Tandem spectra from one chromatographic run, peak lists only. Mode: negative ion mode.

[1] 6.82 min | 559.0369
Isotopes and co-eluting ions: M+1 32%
58.0646:2 144.9237:2 215.2188:26 301.7036:3 335.2305:2 526.4203:2 559.0358:100

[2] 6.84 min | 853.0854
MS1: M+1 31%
104.1089:8 213.0143:12 215.7476:94 279.2335:21 853.0906:100

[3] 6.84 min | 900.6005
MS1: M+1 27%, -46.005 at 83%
78.9577:38 169.9654:41 279.2352:52 281.2503:100 702.7809:65 702.9164:78 842.7563:43

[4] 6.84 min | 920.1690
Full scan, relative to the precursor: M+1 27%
91.6761:10 113.7731:9 118.3032:8 135.7588:8 152.9953:20 168.4527:9 215.3431:17 215.3684:100 920.1664:12

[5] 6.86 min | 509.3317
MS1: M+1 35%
65.9512:2 79.9564:100 80.9641:8 89.0032:2 163.0762:18 218.9708:9 243.0336:15 427.9245:2 509.3310:99

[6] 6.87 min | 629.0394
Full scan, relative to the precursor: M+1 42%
135.1022:2 154.9179:2 219.0776:7 578.2715:2 591.8822:2 629.0393:100

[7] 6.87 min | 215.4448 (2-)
122.8933:3 125.8724:100 126.8800:7 128.9947:4 153.1276:3 157.8626:29 159.0422:4 166.9924:9 170.8711:3 182.8587:11 194.9882:14 195.0063:3 197.1172:3 219.0887:4

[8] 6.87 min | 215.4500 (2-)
122.8934:2 125.8724:100 126.8806:7 128.9953:4 153.1282:3 157.8626:26 159.0424:3 166.9926:8 170.8702:4 182.8590:10 194.9876:15 195.0060:3 197.1178:3 219.0730:7

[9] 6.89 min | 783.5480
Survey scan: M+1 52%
59.0554:3 60.9301:9 75.8985:3 96.9594:5 142.0334:3 179.0255:3 269.2491:100 301.3508:3 416.9906:4 513.2944:6 701.1376:5 742.0088:3 783.5472:45

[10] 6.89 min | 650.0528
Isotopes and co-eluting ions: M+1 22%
60.9286:6 60.9319:5 129.1214:3 213.0133:15 435.0219:8 436.0246:6 484.9822:3 573.2822:3 616.8262:3 650.0508:100

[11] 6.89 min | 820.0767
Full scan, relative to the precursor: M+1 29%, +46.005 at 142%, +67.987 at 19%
101.9352:16 155.0273:16 196.0401:17 218.9073:81 221.7740:17 255.2345:25 361.7942:18 422.2036:19 520.4536:17 661.5626:18 820.0739:100

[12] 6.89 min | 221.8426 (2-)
60.9300:1 154.9919:1 161.8942:1 162.8386:13 176.8370:2 184.8769:1 186.8725:1 202.8870:1 203.8318:2 203.8759:1 204.8835:1 221.8425:100

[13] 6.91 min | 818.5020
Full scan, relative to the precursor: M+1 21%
60.9311:100 196.0426:36 201.9809:37 221.2362:32 275.2026:53 397.4889:37 701.7228:57

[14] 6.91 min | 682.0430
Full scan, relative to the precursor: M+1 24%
60.8961:10 143.0105:20 155.8829:4 213.0151:32 215.1024:20 215.1288:40 229.0100:9 239.0126:7 295.1999:5 453.0336:100 647.4158:5 650.0536:9 654.9423:4 682.0433:39

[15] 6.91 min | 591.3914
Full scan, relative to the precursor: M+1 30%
59.0128:27 71.0132:17 75.0078:31 85.0284:57 87.0082:16 99.0077:29 113.0235:100 117.0184:18 149.0599:74 175.0250:14 218.1456:61 400.3355:21 415.3607:22 591.3925:45

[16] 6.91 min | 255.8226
219.8455:100

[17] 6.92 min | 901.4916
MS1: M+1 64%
78.9581:100 241.0125:72 281.2492:53 702.1975:56 809.8089:31

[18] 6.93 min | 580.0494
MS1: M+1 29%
60.9305:2 102.9738:1 301.7068:2 361.0043:1 367.0348:9 385.8574:1 412.4853:1 439.3781:1 559.0354:2 560.0426:2 580.0500:100

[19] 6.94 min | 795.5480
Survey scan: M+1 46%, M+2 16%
60.9268:15 60.9302:14 79.0389:8 145.9550:9 210.1587:8 266.0893:8 281.2497:100 324.2732:8 795.5411:39

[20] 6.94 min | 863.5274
60.9309:100 67.9860:30 165.8323:41 213.0150:45 285.3286:39 404.7486:31 686.4326:35 702.5077:39

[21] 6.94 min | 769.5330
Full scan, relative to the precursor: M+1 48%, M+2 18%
60.9309:26 255.2333:100 328.3569:9 702.8005:14 769.5332:57

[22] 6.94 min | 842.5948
60.9289:22 78.9580:10 255.2332:100 347.2609:46 701.5607:16 702.8228:18 813.4250:13

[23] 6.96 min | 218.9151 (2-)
60.5908:18 61.9873:14 142.8977:14 158.8922:13 160.8416:100 170.9869:25 174.9897:58 175.0372:21 178.9921:42 184.8760:18 190.9916:20 198.9818:35 199.0001:50 202.8862:16

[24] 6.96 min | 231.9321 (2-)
84.9379:28 99.9250:100 100.9328:33 115.9199:64 116.9277:52 127.8695:52 129.9361:23 142.9435:37 143.9514:45 144.9229:24 175.9413:93 186.9343:49 187.9418:68 215.5323:70

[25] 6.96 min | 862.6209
78.0037:66 96.8755:81 135.1091:67 213.0160:100 305.2364:71 383.7853:75

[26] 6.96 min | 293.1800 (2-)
60.6372:2 96.9592:50 154.4303:1 164.8351:2 204.5223:1 206.9874:1 217.4613:5 242.9864:1 244.9832:1 252.9888:5 264.4718:1 272.9978:2 293.1798:100 301.6557:2

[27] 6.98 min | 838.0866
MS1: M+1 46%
60.9299:100 60.9330:62 702.0240:68 838.0846:97

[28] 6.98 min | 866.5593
60.9320:100 203.1324:38 255.2327:83 348.7053:41 515.1139:50 701.7026:43 753.6860:45

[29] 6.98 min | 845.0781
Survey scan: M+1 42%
60.9374:79 64.9405:26 166.1231:26 167.1969:27 255.2346:51 256.2388:34 301.7092:100 399.2777:32 433.7945:32 710.5852:57 710.7238:46 747.0994:36 773.2800:30 845.0773:82

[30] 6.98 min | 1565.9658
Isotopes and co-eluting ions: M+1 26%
110.3194:35 135.2876:33 137.7065:35 710.8465:100

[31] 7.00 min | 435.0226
60.9296:1 60.9330:1 152.9951:2 301.7035:2 327.0058:3 347.0101:2 374.9898:1 395.0100:1 415.0236:3 435.0234:100

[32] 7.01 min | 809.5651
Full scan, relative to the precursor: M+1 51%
60.9291:11 60.9322:25 64.9309:11 76.9090:10 77.0387:9 157.0087:10 218.7763:11 281.2501:27 295.2648:100 301.7113:16 347.2590:24 348.2647:16 702.7372:18 809.5582:41

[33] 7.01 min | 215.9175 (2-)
61.9876:3 122.8940:2 125.8725:100 126.8806:9 156.8946:2 157.8624:28 170.8708:4 172.9924:4 219.0398:3 219.0704:3

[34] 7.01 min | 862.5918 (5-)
393.2243:67 702.3944:100 2493.3960:95 2537.5061:73 3591.0229:85

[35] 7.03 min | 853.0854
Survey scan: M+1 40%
78.9581:11 94.9795:10 213.0149:16 219.0535:36 219.0798:16 276.0708:12 279.2341:43 853.0909:100

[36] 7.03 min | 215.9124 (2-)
60.9322:4 125.8725:100 126.8806:7 156.8939:3 157.8625:31 170.8708:5

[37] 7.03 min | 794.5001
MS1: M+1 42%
60.9300:22 60.9329:19 249.1867:100 277.2171:96 702.0806:25

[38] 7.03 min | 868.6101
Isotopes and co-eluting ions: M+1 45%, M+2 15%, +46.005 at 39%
60.9266:12 60.9299:10 78.9579:11 279.2324:6 281.2492:100 301.7105:13 347.2598:22 573.0958:6 702.0754:7 702.1917:9

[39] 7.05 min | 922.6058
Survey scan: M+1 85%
117.1303:6 174.8698:7 215.0206:100 255.2331:20 347.2594:12

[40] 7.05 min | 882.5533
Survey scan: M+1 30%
65.0216:46 78.9580:58 124.9855:43 158.1643:42 181.9581:42 255.2319:100 301.7065:87 358.1851:48 545.2771:54 702.9316:65

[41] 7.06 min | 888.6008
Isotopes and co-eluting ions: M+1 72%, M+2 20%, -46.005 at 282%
69.0711:18 78.9582:31 84.0510:17 166.8606:18 255.2318:100 265.9628:18 301.7062:61 347.2594:43 609.5404:17 703.0237:47 747.8451:21 754.8726:20 820.4521:19 871.8471:21

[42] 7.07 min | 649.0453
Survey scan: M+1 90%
60.9310:4 213.0152:4 224.1883:1 293.0667:1 301.7102:3 347.0143:2 367.0186:2 387.0249:3 435.0233:20 580.0491:2 629.0400:3 649.0461:100

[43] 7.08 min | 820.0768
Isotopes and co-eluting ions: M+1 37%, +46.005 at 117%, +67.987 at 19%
60.9319:46 61.9081:14 74.0691:13 83.9766:17 104.0948:15 150.8127:16 276.0225:18 302.0489:15 383.9897:16 509.6195:16 608.3759:16 702.4028:35 820.0806:100

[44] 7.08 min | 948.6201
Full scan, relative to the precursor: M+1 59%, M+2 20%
78.9579:24 171.8634:15 197.1770:15 281.2490:100 300.2234:16 561.1894:18 701.5526:19

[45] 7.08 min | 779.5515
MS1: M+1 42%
60.9315:23 207.0269:7 281.2497:100 340.1809:8 702.2845:8 779.5544:30

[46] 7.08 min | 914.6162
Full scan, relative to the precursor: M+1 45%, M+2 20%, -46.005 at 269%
75.0561:13 195.1420:12 209.2484:11 281.2496:100 301.7099:26 347.2588:37 702.2505:25 830.3823:12

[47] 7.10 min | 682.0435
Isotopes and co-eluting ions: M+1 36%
125.1086:3 135.9070:3 143.0106:19 160.8415:4 213.0141:36 218.1431:19 239.0112:5 453.0337:100 650.0538:7 682.0417:36

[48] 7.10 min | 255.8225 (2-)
219.8455:100

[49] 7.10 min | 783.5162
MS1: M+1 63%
78.9579:82 96.9681:9 152.9951:69 218.0887:42 228.9795:10 255.2335:29 269.2495:46 281.2492:55 319.2296:11 347.2597:100 365.2693:29 496.0976:9 501.2609:37 604.6932:9

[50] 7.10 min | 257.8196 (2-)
215.5667:6 219.8454:47 221.8424:100 257.8191:2

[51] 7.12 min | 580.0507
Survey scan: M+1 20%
60.9327:1 240.2583:1 347.0302:1 367.0348:7 491.0467:1 540.0327:1 559.0386:1 560.0430:2 580.0504:100

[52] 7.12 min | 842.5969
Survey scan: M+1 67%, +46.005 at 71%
78.9583:19 89.9417:10 101.0231:9 217.8940:9 219.0907:44 255.2335:100 258.2557:9 347.2616:44 379.2919:14 557.7622:10 711.6907:9 762.1392:10

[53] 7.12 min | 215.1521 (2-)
125.8724:100 126.8802:7 128.9950:6 153.1282:4 157.8625:29 159.0427:4 166.9927:18 167.0082:3 170.8717:5 171.1023:3 182.8593:26 194.9872:22 195.0066:5 219.0954:8

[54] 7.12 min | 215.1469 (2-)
116.9955:4 125.8725:100 126.8808:7 128.9950:6 153.1278:6 157.8627:28 159.0432:5 166.9922:16 170.8709:3 182.8595:32 194.9876:32 195.0072:8 219.0602:6 219.0882:4

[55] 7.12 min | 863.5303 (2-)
177.0331:40 191.6331:45 231.7971:39 301.7088:88 367.0141:49 435.0179:100 541.9146:53 580.0474:56 702.2791:54 856.1720:42 1069.3881:45

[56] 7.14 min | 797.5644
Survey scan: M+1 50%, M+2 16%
60.9320:16 82.0160:6 89.0422:6 97.8834:6 283.2646:100 299.1869:6 329.8611:6 513.2905:8 701.9736:16 797.5617:39

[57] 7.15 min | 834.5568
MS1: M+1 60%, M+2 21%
96.9830:17 119.9237:16 152.9954:30 243.0992:20 255.2337:100 260.0474:17 283.2659:40 347.2600:90 365.2727:28 428.6737:22 623.5315:20 699.8128:20

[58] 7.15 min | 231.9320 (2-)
84.9379:22 99.9248:88 100.9326:37 115.9201:70 116.9277:41 127.8696:62 129.9357:28 142.9434:27 143.9516:46 144.9225:26 159.8599:18 175.9415:100 186.9342:47 187.9416:58

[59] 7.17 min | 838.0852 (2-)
201.4489:3 215.8534:28 217.5690:2 219.4546:3 275.1729:3 281.2492:13 283.2626:5 323.2530:3 347.2563:3 540.8839:3 838.0859:100 1067.9515:3

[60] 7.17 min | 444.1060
60.9326:5 159.8996:2 160.8416:100 162.8387:13 272.1732:2 444.1070:40

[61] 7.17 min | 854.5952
60.9284:21 78.9582:21 96.9683:9 241.0122:16 277.2183:29 278.2220:16 281.2495:100 301.7101:16 347.2595:30 381.8632:8 401.2979:9 701.7180:11 701.8331:12 806.6797:8

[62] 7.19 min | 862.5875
60.9318:100 86.1179:31 213.0145:80 432.6669:37 521.7852:41 556.3885:39 701.4133:68

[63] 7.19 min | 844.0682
78.9581:15 101.9726:8 117.9076:9 168.0436:15 203.1812:12 215.9132:100 255.3111:10 257.2292:18 258.7440:11 275.2019:67 301.2185:86 387.0258:9 583.2089:10 627.8817:9

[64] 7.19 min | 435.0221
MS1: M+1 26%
101.9874:1 118.0533:1 152.9955:2 215.8931:4 215.9195:2 327.0077:3 347.0133:3 367.0172:1 374.9893:1 395.0081:2 415.0130:3 435.0235:100

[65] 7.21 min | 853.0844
60.9310:5 78.9581:25 96.9691:7 138.9677:3 152.9952:21 213.0135:5 223.0018:7 241.0122:40 277.2179:100 413.2122:10 575.2666:5 702.4047:7 839.6559:4 853.0897:16

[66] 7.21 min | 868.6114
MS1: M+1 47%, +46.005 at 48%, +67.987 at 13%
60.9303:9 60.9335:15 78.9581:16 167.9690:7 257.2206:6 281.2490:100 309.0601:7 322.2834:6 347.2607:29 702.4304:15

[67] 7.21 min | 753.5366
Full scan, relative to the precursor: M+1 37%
65.9651:6 70.8909:7 97.0141:6 155.8371:6 222.0233:5 255.2335:100 301.6994:13 622.5438:6 753.5437:29

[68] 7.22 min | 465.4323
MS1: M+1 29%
96.9592:4 125.8721:3 135.8797:2 146.9376:2 168.8909:4 173.9254:2 222.1250:2 301.7083:2 365.0058:2 465.4317:100

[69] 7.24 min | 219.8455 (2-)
129.8662:1 159.8933:1 160.8417:8 166.8655:1 184.8751:1 201.8351:2 201.8810:1 202.8869:2 219.8456:100

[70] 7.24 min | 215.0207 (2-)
125.8725:100 126.8800:8 128.9950:14 153.1281:7 157.8623:36 159.0425:11 166.9920:24 170.8702:7 175.0003:9 182.8592:54 194.9869:46 195.0065:15 197.1183:9 219.0766:12

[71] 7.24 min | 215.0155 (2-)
60.9292:4 60.9323:8 125.8725:100 128.9949:6 153.1282:6 157.8622:25 159.0423:8 166.9923:23 182.8593:50 194.9875:33 195.0067:9 197.1183:6 215.0139:32 287.4052:4

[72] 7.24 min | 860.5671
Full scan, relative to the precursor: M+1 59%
60.9270:27 140.0105:15 252.1997:17 278.1158:16 281.2498:82 347.2596:100 365.2705:23 393.3993:15 655.1833:17 701.4619:25

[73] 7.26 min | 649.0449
60.9305:3 60.9335:3 186.9362:1 213.0141:3 347.0121:2 367.0210:2 387.0244:2 435.0229:17 501.0188:2 521.0231:2 592.3131:2 626.9033:1 629.0383:3 649.0460:100

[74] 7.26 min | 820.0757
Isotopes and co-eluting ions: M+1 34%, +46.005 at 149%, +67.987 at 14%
60.9321:54 178.2032:16 255.2334:36 347.2647:21 348.2632:25 436.9913:17 472.3870:17 588.4005:17 702.2710:36 820.0775:100

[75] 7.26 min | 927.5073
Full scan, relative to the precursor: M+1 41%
65.0668:40 78.9581:51 172.0570:32 210.8865:31 241.0119:100 301.2147:35 472.5728:31 503.9499:31 531.2785:36 702.3515:65 787.8390:43 848.3510:34

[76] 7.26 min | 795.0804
60.9269:40 60.9304:27 78.9580:23 160.9874:16 189.1366:18 251.2015:18 281.2473:37 283.2646:100 425.9250:20 701.6838:40 795.0782:61

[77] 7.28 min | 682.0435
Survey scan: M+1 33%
67.9973:3 88.1155:3 92.9952:3 95.8980:3 106.9509:3 143.0106:17 192.9336:4 213.0142:29 218.1037:15 239.0125:5 453.0339:100 582.5349:3 650.0547:14 682.0431:73

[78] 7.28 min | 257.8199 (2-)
219.8455:46 221.8425:100 257.8189:3

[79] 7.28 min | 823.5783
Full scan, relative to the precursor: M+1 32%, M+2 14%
60.9339:8 96.9590:4 99.0079:13 102.9110:3 215.8083:3 309.2804:100 513.2910:8 634.4916:5 703.6226:8 823.5783:39

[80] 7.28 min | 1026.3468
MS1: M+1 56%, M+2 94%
78.9580:45 152.9946:19 186.8655:71 200.8815:33 238.2664:12 242.8925:100 258.1613:11 259.8966:22 260.9026:14 327.2345:15 472.1991:12 703.0778:18 881.3603:14 954.3907:100

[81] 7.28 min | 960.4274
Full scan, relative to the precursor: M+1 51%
78.9580:100 125.8363:16 151.9039:17 152.9964:19 179.8920:26 196.8940:30 205.9077:22 263.9503:20 293.9601:36 411.2544:18 533.1331:22 574.1800:27 645.7328:19 703.1141:46

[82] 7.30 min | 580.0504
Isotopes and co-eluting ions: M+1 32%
51.9374:1 123.0010:1 166.9843:1 218.9756:3 219.0019:1 305.6934:1 367.0348:9 410.1399:1 428.8008:1 491.0459:2 556.5609:1 559.0362:2 560.0436:2 580.0502:100

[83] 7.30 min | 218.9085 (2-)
132.9903:11 142.8976:10 157.8845:10 158.8921:19 160.8418:100 170.9869:21 172.8827:11 174.9893:40 175.0366:12 178.9930:31 190.9928:15 198.9827:29 198.9999:40 201.8352:19

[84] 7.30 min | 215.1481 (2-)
60.9322:7 116.9951:4 125.8725:54 126.8805:4 128.9955:7 153.1281:6 157.8619:18 159.0417:4 166.9925:18 171.1023:4 182.8593:100 194.9874:27 195.0069:8 197.1171:5

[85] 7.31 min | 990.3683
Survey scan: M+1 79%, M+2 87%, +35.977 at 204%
78.9582:46 152.9952:18 186.8656:79 200.8815:19 242.8921:100 259.8955:9 260.9042:12 301.7063:24 327.2337:11 685.7834:9 701.7280:16 881.3457:11 954.1943:10 954.3937:84

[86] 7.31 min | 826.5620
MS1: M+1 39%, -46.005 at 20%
60.9275:6 78.9582:7 140.0110:6 152.9962:4 162.8402:4 196.0369:5 227.9470:3 281.2487:63 301.7043:11 347.2595:100 365.2701:15 478.2902:5

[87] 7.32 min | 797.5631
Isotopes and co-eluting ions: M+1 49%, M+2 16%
60.9329:5 88.9136:2 96.9594:3 283.2646:100 383.0201:2 513.2913:6 544.7134:2 625.6927:3 672.4728:2 702.2482:3 718.9280:2 797.5615:42

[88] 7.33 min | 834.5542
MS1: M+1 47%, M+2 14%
60.9315:12 62.9965:4 78.9580:9 140.0115:5 177.1574:5 255.2330:64 283.2646:8 347.2597:100 365.2695:15 702.2209:5 800.5422:12

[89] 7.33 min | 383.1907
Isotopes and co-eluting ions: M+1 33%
84.9377:10 99.9248:46 100.9327:17 115.9199:21 116.9277:100 253.2545:2 339.2003:4 353.1786:3 371.1897:5 383.1900:82

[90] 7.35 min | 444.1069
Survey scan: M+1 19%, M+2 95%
160.8417:100 409.1389:3 444.1068:40

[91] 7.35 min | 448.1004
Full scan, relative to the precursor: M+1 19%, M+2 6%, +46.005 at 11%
162.8386:7 164.8356:100 215.0633:4 215.0895:2 411.1353:2 448.1011:35

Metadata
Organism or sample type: Danio rerio
Instrument: Thermo Q Exactive HF-X Orbitrap
Method: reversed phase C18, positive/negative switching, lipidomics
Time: 4 weeks
Material: muscle
Genotype: wild type
Run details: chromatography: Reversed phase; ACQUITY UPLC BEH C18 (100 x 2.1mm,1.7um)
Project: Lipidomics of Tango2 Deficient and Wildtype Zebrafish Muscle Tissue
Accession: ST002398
